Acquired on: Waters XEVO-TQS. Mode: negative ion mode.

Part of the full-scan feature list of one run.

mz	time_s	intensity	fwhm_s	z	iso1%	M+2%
116.769	11	2.4e6	16	-	-	-
310.560	15	2.3e6	34	-	-	-
196.041	19	3.0e6	52	-	-	-
248.845	27	3.0e6	38	-	-	-
98.813	29	9.1e6	6	-	-	-
98.747	29	7.1e6	6	-	-	-
99.079	29	4.8e6	6	-	-	-
187.728	29	3.3e6	32	-	-	-
186.997	29	2.4e6	10	-	-	-
265.205	31	3.0e6	24	-	-	-
186.731	31	2.7e6	26	-	-	-
614.746	31	2.6e6	20	-	-	-
179.016	39	4.2e6	12	-	-	-
184.603	39	2.6e6	24	-	-	-
267.067	39	2.4e6	22	-	-	-
266.734	41	2.5e6	26	-	-	-
182.940	43	1.2e7	8	-	-	-
183.073	43	9.1e6	8	-	-	-
183.007	43	8.9e6	10	-	-	-
182.741	43	8.5e6	8	-	-	-
182.608	43	7.7e6	8	-	-	-
182.874	43	7.3e6	10	-	-	-
182.807	43	7.2e6	8	-	-	-
183.140	43	6.9e6	10	-	-	-
182.408	43	6.4e6	12	-	-	-
182.475	43	6.3e6	12	-	-	-
182.541	43	6.2e6	12	-	-	-
183.206	43	5.3e6	12	-	-	-
182.674	43	4.5e6	14	-	-	-
112.713	43	3.6e6	14	-	-	-
135.656	45	3.6e6	16	-	-	-
268.530	45	3.1e6	14	-	-	-
218.918	45	3.0e6	20	-	-	-
268.995	45	2.7e6	14	-	-	-
168.775	47	1.7e7	8	-	-	-
168.376	47	1.6e7	8	-	-	-
168.575	47	1.6e7	8	-	-	-
168.908	47	1.5e7	8	3	45	-
168.708	47	1.4e7	10	-	-	-
168.974	47	1.4e7	8	3	17	-
